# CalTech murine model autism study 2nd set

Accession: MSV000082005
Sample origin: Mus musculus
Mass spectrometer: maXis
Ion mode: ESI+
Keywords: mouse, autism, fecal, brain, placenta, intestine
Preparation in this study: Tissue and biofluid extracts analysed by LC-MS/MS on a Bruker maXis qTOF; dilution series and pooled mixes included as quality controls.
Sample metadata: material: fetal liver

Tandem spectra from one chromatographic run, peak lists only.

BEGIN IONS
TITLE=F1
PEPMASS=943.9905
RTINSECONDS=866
270.9105 10
460.8195 11
465.7709 11
629.6664 10
646.5781 11
670.6390 9
685.1886 9
727.6961 11
759.0602 11
833.7072 10
836.0634 9
837.9534 9
857.8107 9
943.9918 100
END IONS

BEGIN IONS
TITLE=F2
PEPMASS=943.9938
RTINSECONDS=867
123.0473 7
492.8215 7
545.0237 9
633.0172 12
670.2990 6
681.3198 6
689.7579 7
722.2745 9
732.7517 6
759.2294 9
810.2139 8
822.0811 8
844.1547 6
943.9938 100
END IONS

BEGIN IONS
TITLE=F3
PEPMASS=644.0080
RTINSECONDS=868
322.0040 11
346.8509 12
364.3666 13
378.8607 13
382.8987 10
397.8751 9
450.9109 11
462.8704 17
471.3983 10
499.3276 11
526.5035 14
535.0297 13
554.8356 16
644.0159 100
END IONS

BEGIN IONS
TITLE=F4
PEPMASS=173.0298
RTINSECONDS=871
84.9544 19
114.9476 11
115.0347 6
130.0437 11
130.9711 15
131.9260 16
132.0042 24
132.9512 5
143.9974 27
145.9326 9
148.9775 31
150.0138 100
151.0177 7
165.0029 10
END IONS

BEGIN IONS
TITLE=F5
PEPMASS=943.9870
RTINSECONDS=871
115.0380 9
545.4713 6
558.8676 6
565.9604 6
582.4327 9
594.8008 13
717.8029 13
726.8735 6
732.8669 9
765.7742 9
833.0102 7
835.6236 9
840.5555 7
943.9913 100
END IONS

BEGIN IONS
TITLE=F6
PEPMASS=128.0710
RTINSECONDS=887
82.0637 25
109.0323 37
114.9740 37
128.0699 100
END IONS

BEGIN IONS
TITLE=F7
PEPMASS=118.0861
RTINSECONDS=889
78.9936 6
118.0858 100
END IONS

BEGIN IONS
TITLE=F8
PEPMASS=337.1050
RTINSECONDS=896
157.0497 7
177.0520 5
188.9207 5
213.0293 6
217.9753 5
219.0217 5
277.0668 4
294.9434 12
302.0929 7
308.9450 8
311.9179 5
324.9867 5
332.8236 9
337.1042 100
END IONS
